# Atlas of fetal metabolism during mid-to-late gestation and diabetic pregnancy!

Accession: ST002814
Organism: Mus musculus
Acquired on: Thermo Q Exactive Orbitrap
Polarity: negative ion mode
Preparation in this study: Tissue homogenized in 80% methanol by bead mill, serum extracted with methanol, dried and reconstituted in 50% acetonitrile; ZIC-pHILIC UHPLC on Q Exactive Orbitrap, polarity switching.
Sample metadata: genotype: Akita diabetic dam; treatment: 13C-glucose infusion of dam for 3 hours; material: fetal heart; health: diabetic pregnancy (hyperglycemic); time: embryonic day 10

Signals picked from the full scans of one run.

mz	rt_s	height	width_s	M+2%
129.999	553	2.5e4	49	-
105.055	553	2.5e4	394	-
79.965	553	2.3e4	13	-
182.899	556	9.7e4	65	-
364.066	556	7.5e4	27	-
292.788	556	7.2e4	23	-
806.753	556	6.4e4	20	-
336.072	556	6.1e4	33	-
229.071	556	4.8e4	20	-
387.117	556	4.6e4	20	-
176.872	556	4.4e4	23	-
292.972	556	4.0e4	23	-
328.968	556	3.8e4	13	-
78.939	556	3.2e4	20	-
93.033	556	3.0e4	190	-
96.943	560	3.3e5	30	-
96.980	560	3.2e5	27	-
84.008	560	2.9e5	558	-
194.872	560	1.8e5	23	-
132.972	560	1.8e5	17	-
133.031	560	1.7e5	17	-
96.982	560	1.4e5	20	-
360.009	560	9.3e4	23	-
133.034	560	7.8e4	17	-
250.003	560	7.6e4	17	-
133.023	560	4.9e4	20	-
652.756	560	4.7e4	27	-
708.777	560	3.6e4	20	-
133.002	560	3.5e4	20	-
137.939	560	3.4e4	43	-
902.766	560	3.2e4	13	-
184.894	560	3.0e4	136	-
72.992	560	2.9e4	20	-
193.107	560	2.1e4	423	-
750.732	560	2.1e4	20	-
116.006	563	3.3e5	20	-
608.837	563	2.4e5	30	-
172.000	563	2.4e5	17	-
364.944	563	1.8e5	17	-
117.009	563	1.8e5	17	-
269.978	563	1.5e5	17	-
262.033	563	1.5e5	30	-
71.013	563	1.4e5	20	-
182.988	563	1.2e5	46	-
238.977	563	1.2e5	20	-
182.956	563	1.2e5	82	-
480.982	563	1.1e5	20	-
706.813	563	1.1e5	30	-
632.782	563	1.0e5	27	-
624.801	563	9.2e4	30	-
363.020	563	8.7e4	23	-
134.000	563	6.2e4	17	-
203.067	563	5.7e4	14	-
428.857	563	5.2e4	33	-
194.925	563	4.9e4	27	-
118.013	563	4.8e4	24	-
367.954	563	4.5e4	14	-
738.984	563	4.3e4	14	-
396.023	563	4.1e4	27	-
414.886	563	4.0e4	27	-
543.030	563	3.7e4	14	-
512.862	563	3.4e4	23	-
237.980	563	3.0e4	17	-
171.077	563	2.4e4	27	-
288.929	566	2.3e5	17	-
265.043	566	1.5e5	27	-
454.976	566	1.5e5	23	-
182.936	566	1.4e5	56	-
133.017	566	1.0e5	50	-
131.034	566	9.7e4	24	-
386.905	566	8.3e4	17	-
262.996	566	7.7e4	20	-
406.034	566	7.1e4	53	-
162.957	566	7.0e4	619	-
601.988	566	6.9e4	37	-
374.947	566	6.3e4	24	-
458.853	566	5.9e4	17	-
730.758	566	5.8e4	23	-
80.964	566	5.3e4	408	-
184.933	566	4.8e4	53	-
236.992	566	4.8e4	27	-
728.795	566	4.5e4	23	-
526.824	566	4.3e4	33	-
722.780	566	3.4e4	23	-
552.952	566	3.4e4	17	-
428.846	566	3.4e4	17	-
572.789	566	3.3e4	27	-
457.986	566	3.1e4	20	-
460.996	566	3.0e4	14	-
158.126	566	2.9e4	436	-
436.828	566	2.7e4	17	-
246.962	566	2.7e4	452	-
538.820	566	2.6e4	23	-
225.999	566	2.3e4	17	-
307.080	566	2.1e4	20	-
289.033	570	3.2e5	20	-
432.856	570	1.9e5	27	-
198.004	570	1.7e5	24	-
534.804	570	1.4e5	27	-
504.011	570	9.9e4	37	-
532.842	570	8.4e4	20	-
630.819	570	7.4e4	24	-
454.838	570	6.8e4	23	-
434.864	570	6.7e4	27	-
292.043	570	4.9e4	17	-
484.986	570	4.8e4	14	-
330.879	570	4.7e4	27	-
232.902	570	4.5e4	33	-
409.103	570	4.2e4	14	-
276.971	570	4.0e4	23	-
126.019	570	3.9e4	17	-
293.047	570	3.4e4	13	-
474.812	570	3.3e4	20	-
208.024	570	3.2e4	13	-
417.020	570	2.9e4	27	-
272.948	570	2.5e4	17	-
94.990	570	2.3e4	61	-
646.787	570	2.1e4	20	-
304.992	573	3.0e5	20	-
406.092	573	2.1e5	17	-
189.051	573	2.0e5	17	-
387.010	573	1.7e5	17	-
352.890	573	1.1e5	37	-
236.902	573	1.1e5	57	-
198.917	573	9.2e4	80	-
402.968	573	6.4e4	17	-
377.013	573	5.9e4	17	-
394.846	573	5.0e4	40	-
454.932	573	4.7e4	13	-
146.009	573	4.3e4	20	-
330.870	573	4.2e4	43	-
212.020	573	3.9e4	26	-
535.037	573	3.6e4	17	-
378.887	573	2.9e4	33	-
265.014	573	2.2e4	13	-
280.910	573	1.8e4	48	-
258.978	577	1.9e5	17	-
356.955	577	1.6e5	20	-
182.996	577	1.5e5	43	-
196.894	577	1.5e5	43	-
466.999	577	8.2e4	13	-
374.076	577	8.0e4	30	-
128.984	577	6.8e4	17	-
411.995	577	5.4e4	17	-
426.914	577	5.1e4	17	-
663.025	577	4.4e4	17	-
221.030	577	3.7e4	30	-
304.982	577	3.7e4	23	-
377.086	577	3.5e4	23	-
135.012	577	3.4e4	30	-
283.024	577	3.2e4	13	-
380.096	577	3.1e4	27	-
376.083	577	2.5e4	23	-
94.969	577	1.9e4	60	-
181.014	580	3.0e5	23	-
570.064	580	2.3e5	20	-
293.969	580	1.8e5	20	-
280.982	580	1.8e5	20	-
289.115	580	1.2e5	17	-
391.027	580	1.1e5	17	-
282.020	580	9.6e4	20	-
184.001	580	7.0e4	20	-
418.093	580	6.8e4	20	-
361.008	580	6.7e4	13	-
95.024	580	6.3e4	23	-
346.948	580	6.2e4	23	-
415.037	580	4.9e4	17	-
328.937	580	4.0e4	23	-
283.525	580	3.2e4	13	-
154.981	580	2.9e4	20	-
919.871	580	2.7e4	13	-
685.006	580	2.6e4	13	-
379.019	580	2.4e4	17	-
665.214	580	2.2e4	17	-
364.958	580	1.8e4	16	-
152.001	583	3.1e5	20	-
723.920	583	1.4e5	20	-
701.942	583	1.2e5	20	-
500.972	583	9.4e4	20	-
197.020	583	9.2e4	23	-
252.491	583	8.7e4	16	-
203.019	583	8.0e4	20	-
511.004	583	7.7e4	20	-
264.473	583	6.1e4	23	-
821.895	583	5.2e4	20	-
406.005	583	5.0e4	16	-
516.973	583	4.9e4	16	-
183.031	583	4.3e4	37	-
739.891	583	3.9e4	23	-
176.019	583	3.8e4	20	-
371.947	583	3.4e4	13	-
724.913	583	3.4e4	13	-
570.963	583	3.3e4	20	-
79.956	583	3.0e4	43	-
358.959	583	2.8e4	13	-
153.030	583	2.7e4	23	-
284.978	583	2.6e4	20	-
126.002	583	2.3e4	16	-
276.981	583	2.3e4	20	-
843.877	583	2.2e4	16	-
178.903	583	2.1e4	44	-
249.150	583	1.8e4	64	-
625.947	586	1.8e5	23	-
201.981	586	1.2e5	20	-
543.934	586	7.3e4	20	-
425.081	586	7.3e4	20	-
415.076	586	7.1e4	20	-
460.027	586	6.7e4	16	-
536.069	586	6.4e4	16	-
184.967	586	5.9e4	50	-
641.912	586	5.8e4	27	-
565.960	586	4.5e4	16	-
645.922	586	4.4e4	20	-
745.897	586	4.4e4	23	-
207.004	586	4.3e4	48	-
626.935	586	4.2e4	23	-
365.061	586	4.2e4	16	-
506.018	586	3.5e4	16	-
390.955	586	3.1e4	20	-
530.966	586	3.1e4	20	-
407.009	586	2.9e4	13	-
545.968	586	2.7e4	20	-
256.910	586	2.5e4	47	-
346.056	586	2.5e4	27	-
663.894	586	2.3e4	27	-
576.950	586	2.2e4	13	-
231.087	586	2.2e4	16	-
761.872	586	2.1e4	16	-
312.464	586	1.9e4	16	-
198.988	590	2.8e5	23	-
132.029	590	2.2e5	20	-
176.039	590	1.7e5	17	-
273.013	590	1.0e5	17	-
317.099	590	9.8e4	16	-
154.998	590	8.2e4	27	-
319.043	590	6.4e4	33	-
138.030	590	6.3e4	20	-
182.020	590	5.2e4	23	-
647.916	590	4.9e4	27	-
182.980	590	4.8e4	120	-
255.913	590	3.6e4	70	-
247.003	590	3.6e4	17	-
549.937	590	3.1e4	31	-
164.985	590	3.0e4	23	-
213.007	590	2.3e4	17	-
332.980	590	2.0e4	13	-
262.033	593	2.4e5	20	20
363.020	593	1.1e5	17	-
177.042	593	8.2e4	17	-
360.010	593	8.2e4	17	-
393.008	593	6.2e4	20	-
742.068	593	6.0e4	17	-
210.004	593	4.4e4	20	-
222.008	593	3.3e4	13	-
251.041	593	2.6e4	27	-
332.890	593	2.2e4	27	-
222.015	593	1.8e4	94	-
119.034	593	1.4e4	316	-
265.043	596	3.2e5	17	-
314.880	596	1.1e5	44	-
155.009	596	8.3e4	24	-
215.056	596	6.1e4	24	-
378.981	596	5.9e4	20	-
416.966	596	5.9e4	17	-
241.059	596	5.0e4	27	-
476.958	596	3.9e4	17	-
230.997	596	3.8e4	24	-
199.969	596	3.3e4	24	-
342.929	596	2.9e4	20	-
206.020	596	2.2e4	57	-
337.000	596	1.9e4	17	-
512.112	596	1.9e4	13	-
173.081	596	1.5e4	14	-
173.045	596	1.4e4	31	-
274.141	600	1.4e5	17	-
225.015	600	1.2e5	24	-
201.135	600	1.1e5	20	-
262.963	600	5.6e4	24	-
272.924	600	4.4e4	54	-
302.147	600	4.2e4	17	-
181.025	600	4.1e4	58	-
372.118	600	2.8e4	14	-
125.023	600	2.7e4	17	-
294.029	600	2.5e4	14	-
252.952	600	2.3e4	14	-
307.080	600	1.4e4	31	-
326.981	603	2.2e5	17	-
154.974	603	1.9e5	17	-
187.995	603	1.9e5	28	-
182.938	603	1.1e5	25	-
282.963	603	9.4e4	27	-
285.073	603	9.3e4	14	-
118.997	603	8.6e4	25	-
209.020	603	8.5e4	24	-
136.014	603	7.7e4	21	-
349.054	603	6.8e4	27	-
281.070	603	6.4e4	17	-
424.958	603	5.0e4	14	-
208.024	603	4.8e4	21	-
356.862	603	4.7e4	58	-
165.030	603	4.6e4	21	-
489.076	603	4.2e4	14	-
461.027	603	4.1e4	17	-
235.046	603	3.3e4	17	-
224.020	603	3.2e4	28	-
216.916	603	3.1e4	65	-
223.024	603	3.0e4	17	-
358.887	603	3.0e4	48	-
232.952	603	2.9e4	14	-
285.973	603	2.7e4	20	-
179.009	603	2.4e4	31	-
443.017	603	2.1e4	14	-
149.008	607	9.6e4	21	-
402.011	607	9.4e4	21	-
330.902	607	5.2e4	25	-
276.895	607	3.9e4	38	-
311.062	607	3.6e4	21	-
312.891	607	3.6e4	28	-
111.019	607	3.4e4	51	-
213.015	607	3.0e4	34	-
145.013	607	2.8e4	28	-
226.941	607	2.5e4	14	-
213.003	607	2.2e4	14	-
175.946	607	2.2e4	44	-
358.869	607	2.0e4	21	-
236.874	607	1.9e4	25	-
234.926	607	1.5e4	18	-
140.071	607	1.4e4	37	-
387.045	610	1.9e5	14	-
182.009	610	1.9e5	21	-
118.950	610	1.8e5	87	-
96.959	610	1.8e5	18	-
252.924	610	1.7e5	25	-
271.057	610	1.4e5	18	-
158.943	610	1.1e5	31	-
152.926	610	8.2e4	84	-
288.084	610	8.0e4	21	-
238.910	610	7.3e4	34	-
336.887	610	7.3e4	54	-
234.913	610	6.2e4	25	-
122.966	610	5.9e4	28	-
180.951	610	5.3e4	84	-
220.899	610	4.7e4	34	-
196.928	610	4.6e4	35	-
224.915	610	4.5e4	18	-
232.893	610	4.4e4	64	-
222.999	610	4.1e4	21	-
254.875	610	4.0e4	31	-
260.892	610	4.0e4	24	-
217.071	610	3.9e4	21	-
294.906	610	3.0e4	34	-
428.016	610	2.9e4	34	-
278.921	610	2.6e4	28	-
356.898	610	2.5e4	24	-
238.898	610	2.2e4	18	-
200.943	610	2.2e4	37	-
247.082	610	2.1e4	21	-
352.852	610	2.0e4	18	-
316.888	610	2.0e4	18	-
144.029	610	1.9e4	14	-
396.854	610	1.9e4	14	-
214.939	610	1.9e4	21	-
253.924	610	1.6e4	14	-
167.943	610	1.6e4	18	-
258.892	610	1.6e4	14	-
380.869	610	1.4e4	14	-
137.035	610	1.3e4	31	-
190.035	614	3.2e5	18	-
146.045	614	3.2e5	18	-
338.066	614	1.4e5	17	-
168.981	614	1.2e5	34	-
307.151	614	1.0e5	31	-
136.961	614	1.0e5	84	-
172.957	614	7.9e4	35	-
194.905	614	7.4e4	18	-
744.084	614	6.3e4	17	-
192.919	614	5.8e4	28	-
116.927	614	5.2e4	21	-
156.942	614	4.8e4	31	-
286.013	614	4.1e4	38	-
210.991	614	3.8e4	21	-
176.942	614	2.8e4	28	-
134.924	614	2.7e4	78	-
180.004	614	2.6e4	25	-
140.977	614	2.4e4	28	-
206.031	614	2.3e4	24	-
405.128	614	2.3e4	25	-
249.999	614	2.2e4	21	-
250.037	614	2.2e4	31	-
245.067	614	2.1e4	24	-
188.939	614	2.1e4	18	-
250.022	614	2.0e4	14	-
166.956	614	1.8e4	28	-
338.887	614	1.7e4	18	-
138.940	614	1.4e4	14	-
209.030	618	2.3e5	24	-
262.953	618	1.6e5	21	-
535.084	618	1.1e5	21	-
165.040	618	8.2e4	27	-
340.930	618	3.7e4	14	-
